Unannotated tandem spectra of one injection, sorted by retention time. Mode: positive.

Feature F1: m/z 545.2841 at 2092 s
{195.1366, 34},{325.1628, 46},{385.3931, 32},{404.3221, 41},
{435.2089, 999},{471.4022, 36},{489.3700, 305},{501.4170, 33},
{513.8207, 62},{527.5359, 292},{528.6583, 102},{530.3967, 49}

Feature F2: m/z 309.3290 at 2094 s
{137.1724, 42},{183.1794, 44},{193.1679, 44},{198.2038, 36},
{199.2153, 32},{225.2375, 49},{239.3006, 40},{253.1363, 81},
{273.3183, 38},{274.3224, 298},{291.2695, 395},{292.3576, 999}

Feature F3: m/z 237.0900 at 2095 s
{116.9690, 999},{134.9796, 145},{152.9903, 42},{195.0377, 892}

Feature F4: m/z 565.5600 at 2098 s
{271.2593, 36},{282.2978, 526},{283.3003, 999},{284.2515, 549},
{335.2576, 66},{509.3476, 306}

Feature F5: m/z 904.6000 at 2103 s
{283.3403, 324},{283.9422, 177},{311.3139, 168},{341.4004, 237},
{399.3941, 141},{407.2192, 145},{509.6096, 143},{575.7065, 210},
{588.2509, 124},{603.6824, 158},{622.3444, 318},{623.5865, 999},
{624.7858, 130},{631.8316, 302},{689.2877, 186},{730.5200, 225},
{748.6639, 179},{771.8856, 152},{793.1896, 365},{795.5524, 133},
{805.5051, 122},{845.2621, 218},{850.8394, 181},{859.7234, 160},
{875.6396, 141},{886.8748, 254},{887.7207, 495},{897.7194, 226}

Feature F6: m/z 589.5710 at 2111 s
{247.1581, 44},{282.2373, 201},{291.2242, 80},{307.1775, 45},
{308.3162, 759},{370.7619, 47},{377.0627, 31},{449.3217, 999},
{502.1429, 62},{528.9651, 42},{530.3997, 39},{533.2543, 51},
{534.2842, 49},{546.2831, 36},{554.0016, 84},{557.4388, 41},
{560.3897, 32},{568.3116, 42},{571.4930, 399},{572.4823, 193}

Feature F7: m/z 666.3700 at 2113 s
{133.0870, 52},{271.2079, 40},{279.1168, 50},{311.2969, 172},
{335.1798, 101},{509.1894, 246},{565.2526, 200},{621.3152, 999}

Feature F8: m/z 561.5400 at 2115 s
{109.0619, 756},{115.8866, 845},{143.9375, 841},{146.0301, 951},
{156.0193, 812},{160.0110, 999},{166.1282, 987},{203.1504, 783},
{271.1835, 945},{320.6985, 886},{495.9592, 897}

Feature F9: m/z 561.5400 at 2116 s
{206.1049, 55},{236.1609, 103},{243.2088, 60},{263.3327, 157},
{280.3218, 907},{283.1419, 48},{305.3206, 60},{348.3506, 106},
{363.3105, 54},{407.1323, 52},{432.6655, 124},{449.3473, 82},
{451.1826, 413},{463.4150, 98},{471.4060, 60},{489.3267, 133},
{498.5547, 138},{501.4272, 54},{505.3221, 103},{515.4524, 45},
{516.6708, 67},{526.6384, 253},{529.7495, 56},{531.5430, 70},
{543.4886, 322},{544.5211, 999},{545.3726, 74},{549.9117, 224}

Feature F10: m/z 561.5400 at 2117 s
{236.0957, 127},{245.2031, 161},{263.2995, 86},{280.2583, 982},
{282.2659, 498},{318.2799, 149},{320.2149, 82},{377.3073, 117},
{403.2229, 113},{431.3580, 101},{451.2307, 294},{469.2355, 109},
{471.3441, 92},{473.3909, 141},{489.4581, 272},{503.4701, 94},
{504.4274, 94},{505.4178, 130},{508.4069, 84},{509.4242, 93},
{525.5044, 126},{526.5237, 228},{527.4336, 122},{531.3387, 239},
{543.4634, 663},{544.5399, 999},{545.4592, 154},{550.1324, 247}

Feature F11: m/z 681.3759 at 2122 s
{264.2691, 40},{283.2668, 56},{311.2977, 42},{393.0904, 31},
{525.1833, 119},{581.2476, 999},{619.2947, 35},{637.3080, 593}

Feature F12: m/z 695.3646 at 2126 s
{279.2627, 37},{294.2898, 42},{302.7706, 48},{311.3057, 999},
{312.3015, 120},{355.2577, 32},{369.7503, 39},{421.8297, 33},
{425.2490, 34},{443.5229, 46},{538.9612, 32},{549.4497, 35},
{575.4540, 34},{595.0894, 32},{621.3870, 36},{622.3881, 118},
{635.3651, 75},{637.3587, 195},{639.4286, 151},{642.5029, 37},
{663.6109, 37},{672.9985, 44},{675.1152, 115},{677.4312, 94},
{678.5272, 66},{679.4662, 37},{687.0598, 93}

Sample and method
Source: Mus musculus
Instrument: LTQ Orbitrap Velos
Preparation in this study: Lipid extraction from about 2x10^5 dendritic cells; LC-MS in positive ion mode on an LTQ Orbitrap Velos.
This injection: material: dendritic cells; time: 0 h; method: lipidomics, positive mode, LTQ Orbitrap Velos; treatment: untreated
Title: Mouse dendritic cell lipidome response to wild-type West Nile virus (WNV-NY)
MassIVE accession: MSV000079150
